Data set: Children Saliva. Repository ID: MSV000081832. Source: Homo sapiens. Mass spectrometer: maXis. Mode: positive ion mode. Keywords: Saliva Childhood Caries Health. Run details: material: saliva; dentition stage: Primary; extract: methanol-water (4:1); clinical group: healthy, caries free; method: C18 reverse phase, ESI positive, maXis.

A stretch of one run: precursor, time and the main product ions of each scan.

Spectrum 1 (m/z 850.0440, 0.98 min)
259.9462=7
319.9313=7
441.9839=10
442.7203=7
594.0679=8
669.7888=7
788.0007=13
807.9981=100
809.0093=35
850.0552=47

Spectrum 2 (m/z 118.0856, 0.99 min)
101.5121=21
113.9806=3
118.0864=100

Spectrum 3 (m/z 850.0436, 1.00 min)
229.0798=25
276.9734=19
328.9722=19
431.9472=18
451.9533=26
558.9069=20
604.5526=20
808.0007=100
808.0981=20
850.0548=23

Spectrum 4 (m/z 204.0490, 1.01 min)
107.0501=5
157.9991=7
174.1092=7
179.0389=3
182.9810=8
184.9641=11
186.1066=12
186.9550=15
187.0239=47
204.0511=100

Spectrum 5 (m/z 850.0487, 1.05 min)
153.0544=17
236.9594=12
293.9520=12
319.9338=15
391.9586=12
431.9516=13
656.9683=13
807.9998=100
809.0465=25
850.0566=36

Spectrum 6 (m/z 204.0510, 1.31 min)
96.9621=16
104.0637=19
105.9314=20
111.0249=14
141.9593=12
174.1163=16
181.9493=11
184.9697=34
187.0208=100
204.0490=85

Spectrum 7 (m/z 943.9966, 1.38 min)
562.9694=11
619.7754=6
874.3095=7
943.9830=100

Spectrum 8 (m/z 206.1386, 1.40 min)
101.0570=3
102.0568=25
114.9736=11
145.9313=10
170.1172=11
188.0232=10
188.1253=8
206.1364=100

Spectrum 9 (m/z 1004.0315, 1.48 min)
414.4875=14
644.0200=6
741.6016=9
815.2692=3
842.9904=7
867.5850=6
886.7281=7
892.7847=6
943.9938=100
944.9756=27

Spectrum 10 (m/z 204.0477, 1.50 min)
112.9874=6
117.9355=6
141.9699=6
145.9277=5
157.0839=6
184.9663=10
186.1139=7
187.0189=35
187.0880=4
204.0491=100

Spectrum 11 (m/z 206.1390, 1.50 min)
125.9642=31
145.1077=6
188.0258=60
189.0215=26
206.1406=100

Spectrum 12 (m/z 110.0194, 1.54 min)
82.9965=25
98.5127=100
110.0199=26

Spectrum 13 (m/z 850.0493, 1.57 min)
228.1360=15
276.9680=15
317.9372=14
368.9713=20
398.6818=22
440.1483=14
593.1811=15
636.9746=15
807.9894=100
850.0394=82

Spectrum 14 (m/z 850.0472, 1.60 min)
229.9181=25
248.9175=25
268.0480=37
275.9511=24
319.9243=24
328.9637=25
670.4249=23
675.9852=25
808.0226=68
850.0499=100

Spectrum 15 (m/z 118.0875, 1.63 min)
117.0332=11
118.0870=100
118.1268=15
118.1365=15

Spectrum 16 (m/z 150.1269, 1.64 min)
122.0293=28
128.0157=4
132.0071=100
134.1083=6

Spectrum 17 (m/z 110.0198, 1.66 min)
89.5056=41
98.5124=100
99.5305=20
110.0186=2

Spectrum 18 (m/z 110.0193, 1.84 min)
87.0016=100
90.0047=25
98.0147=43
98.9233=9
110.0198=99

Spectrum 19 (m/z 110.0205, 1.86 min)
82.9962=16
89.5061=25
98.5123=100
99.0166=20
99.3109=6

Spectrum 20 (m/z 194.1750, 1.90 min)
135.0424=38
163.0708=100
167.0309=17

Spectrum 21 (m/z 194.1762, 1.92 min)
117.9929=22
133.0646=78
136.0447=34
158.9722=51
163.0536=100
163.0774=100
164.0783=33
176.9349=14

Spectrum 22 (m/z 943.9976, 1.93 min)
242.0083=10
338.7202=13
594.7488=9
614.7814=8
704.7880=10
712.6724=9
799.9494=9
804.6974=10
859.0243=12
943.9889=100

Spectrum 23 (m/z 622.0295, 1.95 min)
288.9349=3
289.9377=6
291.9327=5
354.9460=4
413.9648=4
455.9735=4
475.9931=4
539.9987=11
558.0152=3
622.0319=100

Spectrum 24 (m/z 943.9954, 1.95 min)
339.1420=8
648.4888=11
669.8705=18
674.7889=8
728.8627=3
731.8726=10
738.0977=11
784.6957=6
842.4968=6
943.9957=100

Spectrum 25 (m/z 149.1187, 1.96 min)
130.0083=100
130.0370=26
131.0999=19
131.9991=31

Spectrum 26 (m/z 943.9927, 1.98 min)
80.9493=11
243.1257=7
329.2382=10
351.2930=8
403.0810=6
496.9735=6
690.8166=5
741.2462=7
850.3294=8
943.9918=100

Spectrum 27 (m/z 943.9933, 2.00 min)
171.0914=8
249.0797=10
408.8726=6
510.5978=6
644.0105=11
710.1790=10
760.9849=10
796.0417=6
915.5405=8
943.9941=100

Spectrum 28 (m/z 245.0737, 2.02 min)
186.9986=7
187.0220=29
188.0244=6
204.0518=100
204.9261=5
205.0496=7
205.8906=3
206.0414=10

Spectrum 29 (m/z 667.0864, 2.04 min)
227.9292=8
292.9281=8
310.9880=8
352.9363=9
406.9621=8
475.9992=13
540.0057=15
558.0427=10
622.0292=100
623.0356=22

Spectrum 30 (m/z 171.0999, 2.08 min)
79.0571=4
129.9597=3
143.9943=5
148.0169=10
154.1223=8
171.0984=100

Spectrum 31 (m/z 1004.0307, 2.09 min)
347.2954=16
406.1237=10
735.3697=12
795.1176=8
943.9882=100
944.9973=25
945.9943=11
957.6241=8
957.9796=10
985.9460=13

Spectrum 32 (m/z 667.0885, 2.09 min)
171.0942=6
221.0460=6
309.9522=7
314.8568=8
331.9459=12
413.9908=7
455.9876=9
476.9986=7
622.0280=100
623.0319=16

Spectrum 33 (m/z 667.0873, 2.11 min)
183.9815=5
249.9052=6
336.9576=7
358.9522=5
415.9736=5
477.9918=14
540.0081=11
557.9147=4
622.0301=100
623.0323=20

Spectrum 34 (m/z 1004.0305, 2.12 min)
339.1490=10
492.1597=11
549.7510=11
565.9479=12
606.0583=10
612.7953=11
819.8517=10
837.8412=14
943.9984=100
944.9866=12

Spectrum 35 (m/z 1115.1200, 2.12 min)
163.0762=15
194.1185=100
195.1223=19
196.0911=19
198.1263=20
817.8284=19
943.9485=18
944.0053=33
1073.9376=16
1099.8939=12

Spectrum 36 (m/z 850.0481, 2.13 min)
317.9002=16
321.9258=16
345.8980=19
362.0066=18
469.0149=21
492.9558=15
505.9763=16
789.9787=15
807.9956=100
850.0439=21

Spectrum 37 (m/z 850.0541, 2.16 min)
228.1140=17
236.9607=16
295.0221=26
350.8773=21
419.9461=18
563.9777=15
795.5912=23
807.9936=100
831.1376=25
850.0433=22

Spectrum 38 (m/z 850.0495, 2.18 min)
228.1269=26
321.9590=23
415.0561=19
544.9453=20
676.0408=18
714.0231=16
808.0064=100
808.0678=17
808.9754=17
809.0270=26

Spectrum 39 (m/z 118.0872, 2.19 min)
118.0856=100
118.1203=12

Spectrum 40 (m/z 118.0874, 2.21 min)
118.0847=100
118.1054=20

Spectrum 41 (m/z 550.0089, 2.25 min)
210.9864=18
228.9174=24
229.9206=25
294.8632=27
307.9698=21
322.8321=20
372.9105=15
526.9891=100
527.5147=31
538.4866=35

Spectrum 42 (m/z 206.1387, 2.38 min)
76.0744=14
157.1057=22
188.1314=23
206.1368=100

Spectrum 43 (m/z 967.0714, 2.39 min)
321.9285=7
341.9352=2
451.9563=2
545.9509=3
565.9653=3
677.9755=8
789.9911=10
922.0105=100
923.0179=22

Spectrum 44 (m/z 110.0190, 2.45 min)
82.9948=41
98.8674=13
99.0146=100
99.9504=17

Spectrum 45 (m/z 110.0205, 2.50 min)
87.0121=30
89.5093=30
89.5327=7
98.5134=100
98.9042=5
99.0178=28
99.3520=4

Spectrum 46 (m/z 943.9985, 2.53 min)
356.8218=13
390.3484=15
533.9272=13
539.9980=14
676.8348=19
682.1689=12
811.6520=13
895.9318=19
908.7031=22
943.9945=100

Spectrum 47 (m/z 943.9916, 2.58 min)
271.0889=6
429.2928=8
470.1457=10
509.6108=19
511.7061=14
719.7934=7
751.9529=6
878.6588=8
886.7625=5
944.0054=100

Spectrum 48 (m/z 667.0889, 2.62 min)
243.9424=9
318.9536=11
393.9749=10
449.9965=12
458.0262=10
478.0039=9
539.9965=14
542.7950=10
622.0262=100
623.0394=14

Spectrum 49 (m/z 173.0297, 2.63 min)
90.9013=51
131.9289=100
132.0043=49
133.1760=6
133.9247=26
144.0447=54
149.9409=24
155.0727=9
155.1014=52
156.1013=34

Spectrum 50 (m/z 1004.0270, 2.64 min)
142.9314=20
442.0261=21
446.9424=17
581.7199=17
624.7817=17
702.8006=17
709.2220=15
919.2858=15
944.0021=100
944.9848=14

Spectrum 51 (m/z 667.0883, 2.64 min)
232.9206=9
439.9131=7
445.9048=7
462.7157=8
475.9916=8
477.9859=8
478.0167=10
582.9148=8
622.0260=100
623.0257=17

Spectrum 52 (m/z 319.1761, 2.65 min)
163.0736=100
165.0927=20
181.0854=23
225.1084=54
226.1102=9
245.0576=9
257.1320=32
287.1473=42
295.8784=9
301.1830=7

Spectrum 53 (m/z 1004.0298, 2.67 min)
279.1096=22
343.1771=16
529.0187=18
580.8527=17
587.9445=23
729.3962=27
818.1528=31
943.9943=100
945.0063=41
946.9771=16

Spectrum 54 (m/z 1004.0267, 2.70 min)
196.0865=11
306.9980=16
594.7214=15
682.9967=16
745.0545=11
814.9072=11
893.8922=13
909.4951=12
943.9966=100
944.9780=25

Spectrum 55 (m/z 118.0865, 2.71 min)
106.1591=6
118.0879=100

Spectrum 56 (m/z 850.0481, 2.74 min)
232.9320=12
299.9283=14
309.9615=13
359.9524=19
478.7297=19
596.8549=13
675.9818=19
808.0008=100
811.1207=12
847.0249=17

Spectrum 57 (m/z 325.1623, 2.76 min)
222.0991=82
250.1064=49
259.8339=17
265.0820=51
285.0449=55
285.2792=100
323.2657=69

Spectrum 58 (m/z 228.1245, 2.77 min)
105.9320=18
114.9687=15
145.9313=10
147.1082=13
186.9560=4
188.9523=5
191.0250=16
210.1526=12
217.0387=20
228.1221=100

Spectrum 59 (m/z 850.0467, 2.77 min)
450.9637=16
471.7517=21
577.9551=20
655.9718=16
675.9781=27
754.8582=18
807.9987=100
809.0162=44
810.0515=16
850.0497=55

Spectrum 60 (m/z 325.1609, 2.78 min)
163.0596=12
263.1228=12
267.2680=6
285.2752=11
288.9987=18
322.9029=8
325.1622=100

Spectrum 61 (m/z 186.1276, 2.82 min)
77.0054=37
97.0463=54
103.0603=59
127.0727=69
128.9451=55
132.9646=35
146.0016=60
163.1147=100
167.1178=57
181.9561=74

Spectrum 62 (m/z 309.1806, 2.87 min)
120.0800=53
121.0860=16
121.0996=19
132.1066=19
139.1101=16
150.1004=29
165.0899=23
180.9982=15
190.1050=32
309.1777=100

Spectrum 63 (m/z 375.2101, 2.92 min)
163.0731=70
165.0897=44
207.0990=35
239.1253=19
267.1296=100
283.1504=34
285.1464=33
311.1569=44
314.1557=21
343.1860=49

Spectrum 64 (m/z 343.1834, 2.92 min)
79.0560=28
163.0733=80
177.0921=54
195.0980=58
207.0992=50
208.1020=24
235.1034=22
239.1233=50
267.1288=100
284.1613=24

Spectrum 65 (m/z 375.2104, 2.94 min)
163.0716=100
165.0863=35
177.0882=53
195.0970=42
207.0999=41
267.1329=93
285.1497=30
314.1621=40
343.1828=46
361.1888=29

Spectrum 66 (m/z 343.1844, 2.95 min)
163.0729=71
165.0861=64
177.0906=60
195.0973=55
207.0980=57
235.1012=40
239.1349=38
267.1285=100
277.1784=28
283.1522=73

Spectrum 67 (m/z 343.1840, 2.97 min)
163.0733=100
165.0857=12
177.0861=27
195.0980=27
267.1305=50
271.1498=12
282.1291=12
283.1479=29
285.1410=29
301.0782=11

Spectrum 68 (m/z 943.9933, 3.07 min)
209.0951=9
275.9341=17
494.0197=15
510.7285=8
512.8846=10
603.1260=10
726.4744=15
767.1391=12
914.9140=11
943.9946=100

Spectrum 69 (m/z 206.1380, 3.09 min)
76.0814=68
84.9589=69
170.1184=38
189.1118=100

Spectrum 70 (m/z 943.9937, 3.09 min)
228.1185=16
323.1472=15
438.9566=17
552.8168=13
709.1035=13
881.7711=16
882.6717=13
901.2393=13
907.3617=15
944.0071=100

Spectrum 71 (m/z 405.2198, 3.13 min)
163.0695=94
165.0887=31
177.0867=50
267.1331=100
284.1479=43
285.1430=34
311.1616=30
314.1598=26
343.1877=47
361.1921=45

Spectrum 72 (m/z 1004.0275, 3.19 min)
80.9465=23
210.1487=21
374.1721=22
397.2450=25
541.0480=18
849.8201=24
943.9902=100
944.1277=29
944.9941=33
945.9703=29

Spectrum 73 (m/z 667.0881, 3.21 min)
238.9085=8
316.9387=10
338.2080=9
415.9809=11
421.9825=11
455.9976=10
539.9998=16
622.0257=100
623.0212=12
623.0558=16

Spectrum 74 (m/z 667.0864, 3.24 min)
246.9798=10
248.9138=11
478.1969=18
517.2965=16
556.1522=13
602.0452=15
622.0359=100
623.0427=12
623.1287=10
664.2983=15

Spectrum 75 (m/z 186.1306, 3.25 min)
145.1007=33
145.9310=19
158.1148=41
161.9646=31
163.0836=22
163.1111=100
182.1262=29

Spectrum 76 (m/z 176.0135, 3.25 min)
106.9943=44
116.9761=100
133.9270=40
157.9985=54
158.1227=43

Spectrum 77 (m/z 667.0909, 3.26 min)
90.9758=11
175.0306=14
359.2466=13
455.1122=11
475.9941=12
509.4764=18
593.2632=15
622.0363=100
623.0320=17
661.3578=18

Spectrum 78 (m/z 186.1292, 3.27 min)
101.9391=12
128.9514=15
135.0864=3
145.1016=11
146.1097=10
163.1156=100
163.9673=12
168.1011=7
181.1280=11

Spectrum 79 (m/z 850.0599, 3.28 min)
226.1038=13
288.9543=14
293.1372=12
320.9230=15
471.9598=8
488.9322=14
608.7299=10
655.0283=11
777.0422=10
807.9949=100

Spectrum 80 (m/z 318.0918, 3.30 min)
123.1153=14
157.1204=14
216.0479=82
217.0513=45
227.0522=17
246.0604=100
258.0580=33
271.1778=15
286.0770=14
318.0930=28

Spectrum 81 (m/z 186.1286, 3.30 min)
89.0393=65
135.0816=23
145.1038=60
151.1098=64
163.1137=95
164.1141=40
181.1242=100

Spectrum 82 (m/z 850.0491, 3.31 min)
83.0215=17
261.9551=15
340.0846=16
443.7322=17
451.9720=16
606.8830=15
676.0410=15
808.0051=100
809.0082=19
850.0588=29

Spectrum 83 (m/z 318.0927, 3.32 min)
167.0161=15
187.0229=22
216.0497=100
216.0925=13
225.1066=13
246.0594=84
258.0583=20
258.1154=13
266.0476=12
275.0895=12

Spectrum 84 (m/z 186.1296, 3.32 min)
126.9560=35
127.0906=35
143.9570=33
145.1068=100
145.9100=31
145.9521=25
145.9652=33
163.1198=83
168.1028=37
168.1199=53

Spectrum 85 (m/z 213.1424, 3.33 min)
115.0756=12
127.0186=8
129.0476=14
145.0419=15
162.0769=8
172.9542=7
179.0647=12
195.1326=7
197.1124=8
213.1416=100

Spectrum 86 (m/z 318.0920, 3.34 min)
167.0150=26
216.0475=100
217.0524=15
218.0434=19
226.0623=9
244.0648=10
246.0596=73
247.0641=28
255.1601=12
258.0625=52

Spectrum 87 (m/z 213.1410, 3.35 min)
84.9592=8
112.0416=6
115.9525=6
129.0494=7
145.0427=9
155.0136=2
170.0740=6
195.1317=19
196.1360=12
213.1409=100

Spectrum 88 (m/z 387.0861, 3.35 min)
139.0167=11
159.9702=13
167.0045=14
167.0252=16
178.0892=11
193.0988=17
201.1472=12
324.1658=11
351.9851=11
387.0825=100

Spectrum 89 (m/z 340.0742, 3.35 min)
95.0199=76
105.0690=72
131.0551=65
169.0165=55
170.2007=67
183.0684=84
271.1876=92
275.8786=100
338.1372=78

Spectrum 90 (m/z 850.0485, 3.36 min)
228.1159=25
241.1498=27
308.9598=24
339.9210=24
340.0722=35
466.3729=23
523.9725=38
808.0002=100
809.0040=25
850.0515=41

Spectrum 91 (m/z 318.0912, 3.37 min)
163.0713=15
173.0822=7
187.0212=7
216.0482=100
217.0554=11
227.0604=8
244.0662=13
246.0628=25
247.0647=8
258.0633=13

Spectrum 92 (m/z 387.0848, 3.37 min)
131.0574=21
139.0213=55
166.0296=21
182.0316=20
186.9055=21
193.1035=27
250.0750=26
337.1603=28
350.0542=18
387.0841=100

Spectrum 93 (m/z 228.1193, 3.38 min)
153.9564=21
187.9265=15
204.9704=24
228.1193=100

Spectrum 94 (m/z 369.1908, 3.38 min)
213.0103=89
306.1089=87
311.1758=91
337.1487=100
338.1483=95
359.2381=31
367.2890=67

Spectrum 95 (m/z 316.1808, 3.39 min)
103.0767=4
163.0721=100
164.0724=13
177.0862=7
209.1130=9
239.1237=52
240.1298=6
256.0409=6
285.1504=5
294.0211=5

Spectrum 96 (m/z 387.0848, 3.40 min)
148.1388=41
155.0150=41
167.0147=37
177.0954=26
178.0788=40
193.0974=18
208.1011=20
348.9887=18
356.1679=31
387.0810=100

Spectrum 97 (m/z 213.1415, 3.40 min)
135.0198=25
149.9403=35
154.9605=35
155.1047=33
170.9785=26
171.9953=28
175.9716=20
196.1301=23
213.1378=100

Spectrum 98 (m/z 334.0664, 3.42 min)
163.0706=33
195.1004=23
213.1333=15
225.1097=73
254.8623=15
262.0602=15
301.1657=25
312.8935=16
332.2076=16
334.0678=100

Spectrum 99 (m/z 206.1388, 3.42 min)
76.0719=3
102.0593=32
149.0322=23
165.9331=10
168.9795=23
177.0897=21
178.1224=28
188.1309=30
206.1368=100

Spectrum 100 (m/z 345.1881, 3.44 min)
114.9531=8
163.0718=81
177.0887=100
207.1018=75
208.0975=10
239.1245=42
269.1382=31
283.1575=12
315.1801=7
322.0276=7
